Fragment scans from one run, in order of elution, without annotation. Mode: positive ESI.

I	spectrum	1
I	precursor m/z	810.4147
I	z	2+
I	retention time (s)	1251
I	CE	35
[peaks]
• (308.305;49)
• (665.795;97)
• (666.499;143)
• (679.774;475)
• (680.504;419)
• (722.583;211)
• (723.465;43)
• (727.719;76)
• (736.376;999)
• (737.062;801)
• (788.034;273)
• (788.987;55)
• (792.841;50)
• (793.604;91)
• (994.407;73)
• (1065.374;128)
• (1066.469;86)
• (1164.487;320)
• (1165.468;170)
• (1166.525;66)
• (1221.470;139)
• (1222.577;92)

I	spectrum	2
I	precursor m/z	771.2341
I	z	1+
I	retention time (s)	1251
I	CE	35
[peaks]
• (302.102;61)
• (317.129;533)
• (337.250;248)
• (338.397;140)
• (359.146;57)
• (443.200;55)
• (453.263;353)
• (454.784;86)
• (462.965;469)
• (479.060;178)
• (487.336;60)
• (496.176;69)
• (510.546;177)
• (511.436;92)
• (513.340;100)
• (531.031;72)
• (561.307;82)
• (590.066;58)
• (591.227;169)
• (599.298;97)
• (606.424;72)
• (607.211;170)
• (625.001;351)
• (631.825;275)
• (650.141;82)
• (669.958;68)
• (681.011;165)
• (694.492;216)
• (695.212;274)
• (713.926;86)
• (717.086;59)
• (721.476;152)
• (738.092;251)
• (739.281;999)
• (744.836;118)
• (753.238;600)

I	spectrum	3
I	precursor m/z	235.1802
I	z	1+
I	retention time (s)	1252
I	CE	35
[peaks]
• (86.067;999)
• (87.127;55)

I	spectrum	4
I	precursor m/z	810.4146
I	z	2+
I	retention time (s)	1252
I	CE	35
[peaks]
• (666.090;147)
• (679.837;342)
• (680.526;249)
• (722.601;128)
• (728.059;53)
• (736.557;999)
• (737.489;108)
• (788.099;175)
• (793.249;44)
• (793.996;40)
• (994.375;57)
• (1065.411;85)
• (1066.459;43)
• (1164.533;186)
• (1165.443;108)
• (1221.446;75)
• (1222.538;52)

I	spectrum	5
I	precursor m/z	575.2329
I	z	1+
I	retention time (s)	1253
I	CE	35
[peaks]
• (173.132;60)
• (187.175;104)
• (191.044;84)
• (205.056;200)
• (209.080;82)
• (215.059;246)
• (233.210;380)
• (250.969;337)
• (269.096;43)
• (359.223;52)
• (377.192;49)
• (395.179;75)
• (412.980;999)

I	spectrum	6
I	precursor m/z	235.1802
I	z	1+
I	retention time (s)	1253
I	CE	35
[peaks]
• (86.037;999)
• (87.058;52)

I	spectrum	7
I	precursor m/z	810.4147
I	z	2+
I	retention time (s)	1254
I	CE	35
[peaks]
• (666.008;176)
• (680.057;577)
• (680.963;110)
• (722.597;143)
• (727.508;43)
• (736.505;999)
• (737.482;154)
• (787.822;85)
• (788.458;78)
• (793.569;57)
• (994.439;48)
• (1065.412;82)
• (1066.425;48)
• (1164.450;214)
• (1165.542;123)
• (1166.507;46)
• (1221.511;108)
• (1222.574;51)

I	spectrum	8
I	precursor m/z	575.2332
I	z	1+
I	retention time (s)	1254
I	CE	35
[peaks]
• (173.102;59)
• (187.083;156)
• (191.129;82)
• (205.137;195)
• (209.128;110)
• (215.052;260)
• (233.090;500)
• (251.202;202)
• (269.045;57)
• (341.259;47)
• (359.019;61)
• (377.233;71)
• (394.997;70)
• (412.996;999)

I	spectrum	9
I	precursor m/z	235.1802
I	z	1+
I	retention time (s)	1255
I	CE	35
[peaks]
• (86.061;999)
• (87.111;55)

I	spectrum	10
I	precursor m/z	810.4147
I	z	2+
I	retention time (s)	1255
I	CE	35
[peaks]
• (666.208;165)
• (679.765;276)
• (680.544;291)
• (722.501;86)
• (723.115;44)
• (736.602;999)
• (737.534;115)
• (787.825;84)
• (788.645;83)
• (793.245;59)
• (793.973;40)
• (994.379;46)
• (1065.463;93)
• (1164.526;196)
• (1165.533;101)
• (1166.542;41)
• (1221.566;93)
• (1222.449;46)

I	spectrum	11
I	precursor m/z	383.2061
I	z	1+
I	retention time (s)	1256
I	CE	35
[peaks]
• (311.195;46)
• (329.043;74)
• (347.092;263)
• (365.029;999)

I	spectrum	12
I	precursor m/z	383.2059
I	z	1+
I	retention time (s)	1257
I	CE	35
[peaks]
• (311.158;43)
• (329.043;74)
• (347.094;255)
• (365.042;999)

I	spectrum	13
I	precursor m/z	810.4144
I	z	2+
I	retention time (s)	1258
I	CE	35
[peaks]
• (665.937;148)
• (679.937;530)
• (722.486;138)
• (736.420;999)
• (788.036;164)
• (793.089;96)
• (801.712;53)
• (994.391;51)
• (1065.435;102)
• (1164.505;254)
• (1165.655;56)
• (1221.463;106)

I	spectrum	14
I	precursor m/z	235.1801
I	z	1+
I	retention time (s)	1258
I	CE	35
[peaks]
• (86.059;999)
• (87.023;50)

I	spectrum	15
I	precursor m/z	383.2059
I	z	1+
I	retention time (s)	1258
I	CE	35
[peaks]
• (311.089;44)
• (329.160;68)
• (347.089;276)
• (365.051;999)

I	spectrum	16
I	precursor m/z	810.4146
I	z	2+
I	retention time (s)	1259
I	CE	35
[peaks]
• (665.995;150)
• (679.931;578)
• (722.339;92)
• (722.950;47)
• (727.754;43)
• (736.465;999)
• (788.030;166)
• (793.087;62)
• (801.689;62)
• (994.344;55)
• (1065.399;104)
• (1164.426;243)
• (1165.577;78)
• (1221.502;115)

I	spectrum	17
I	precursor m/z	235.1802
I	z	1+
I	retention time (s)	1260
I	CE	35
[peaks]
• (86.028;999)
• (87.145;46)

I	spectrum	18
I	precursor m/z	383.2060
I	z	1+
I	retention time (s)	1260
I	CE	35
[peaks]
• (311.047;43)
• (313.928;46)
• (329.051;73)
• (347.060;287)
• (365.016;999)

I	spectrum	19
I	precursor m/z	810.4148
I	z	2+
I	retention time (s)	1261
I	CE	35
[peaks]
• (665.857;98)
• (679.768;357)
• (680.396;148)
• (722.449;117)
• (736.480;999)
• (787.740;107)
• (788.378;47)
• (793.377;60)
• (801.683;79)
• (994.396;55)
• (1065.316;84)
• (1164.427;212)
• (1165.486;70)
• (1221.493;123)
• (1222.600;44)

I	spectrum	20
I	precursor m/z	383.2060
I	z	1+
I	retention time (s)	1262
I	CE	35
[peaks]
• (311.110;46)
• (313.997;72)
• (329.264;58)
• (347.055;271)
• (365.044;999)

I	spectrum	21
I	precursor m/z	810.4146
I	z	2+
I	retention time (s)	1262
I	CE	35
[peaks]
• (666.023;153)
• (679.963;536)
• (722.555;125)
• (727.677;44)
• (736.450;999)
• (788.011;181)
• (793.099;101)
• (801.670;73)
• (994.369;49)
• (1065.391;89)
• (1164.534;241)
• (1165.614;65)
• (1221.502;105)

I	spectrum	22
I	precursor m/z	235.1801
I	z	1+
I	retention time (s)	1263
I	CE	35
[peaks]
• (86.029;999)
• (87.030;60)

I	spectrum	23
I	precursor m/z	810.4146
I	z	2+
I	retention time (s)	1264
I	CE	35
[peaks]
• (665.856;99)
• (666.652;58)
• (679.765;280)
• (680.483;311)
• (722.551;107)
• (728.042;58)
• (736.603;999)
• (737.481;99)
• (788.081;166)
• (793.183;83)
• (994.366;50)
• (1065.437;73)
• (1066.421;43)
• (1164.448;198)
• (1165.496;99)
• (1166.609;40)
• (1221.513;80)
• (1222.473;53)

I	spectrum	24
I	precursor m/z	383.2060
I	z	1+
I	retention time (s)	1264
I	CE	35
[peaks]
• (315.034;61)
• (329.169;64)
• (337.083;44)
• (347.130;246)
• (365.044;999)

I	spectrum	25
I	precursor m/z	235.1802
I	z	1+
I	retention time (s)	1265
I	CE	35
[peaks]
• (86.037;999)
• (87.059;53)

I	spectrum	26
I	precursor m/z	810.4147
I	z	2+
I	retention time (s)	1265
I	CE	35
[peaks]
• (308.263;46)
• (665.828;133)
• (666.572;131)
• (680.013;741)
• (681.026;124)
• (722.420;137)
• (723.045;121)
• (727.566;77)
• (736.369;999)
• (737.062;735)
• (787.827;148)
• (788.607;131)
• (793.249;125)
• (801.734;41)
• (994.434;61)
• (1065.385;141)
• (1066.503;71)
• (1164.476;289)
• (1165.503;186)
• (1166.452;65)
• (1221.484;128)
• (1222.473;63)

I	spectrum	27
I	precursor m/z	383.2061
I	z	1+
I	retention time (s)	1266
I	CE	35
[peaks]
• (311.098;45)
• (314.940;106)
• (329.093;65)
• (338.085;44)
• (347.084;233)
• (365.091;999)

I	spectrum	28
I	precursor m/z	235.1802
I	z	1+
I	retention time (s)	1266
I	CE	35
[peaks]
• (86.005;999)
• (87.148;52)

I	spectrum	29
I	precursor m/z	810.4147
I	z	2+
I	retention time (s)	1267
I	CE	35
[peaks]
• (308.189;47)
• (666.087;206)
• (679.848;539)
• (680.595;357)
• (722.575;183)
• (727.741;88)
• (736.377;999)
• (737.036;712)
• (787.769;151)
• (788.550;158)
• (793.285;79)
• (994.392;77)
• (995.483;42)
• (1065.394;122)
• (1066.367;74)
• (1164.501;320)
• (1165.497;174)
• (1166.531;52)
• (1221.536;144)
• (1222.560;90)

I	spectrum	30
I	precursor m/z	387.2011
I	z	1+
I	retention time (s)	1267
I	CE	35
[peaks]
• (189.097;74)
• (207.206;213)
• (225.006;999)

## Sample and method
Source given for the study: Cucurbita maxima
Acquired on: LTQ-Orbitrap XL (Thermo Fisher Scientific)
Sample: treatment: boiled; isolate: KDRI2022_SE67_CM0001; organism: Cucurbita maxima; tissue: fruit
Title: LC-MS analysis of boiled squash
Accession: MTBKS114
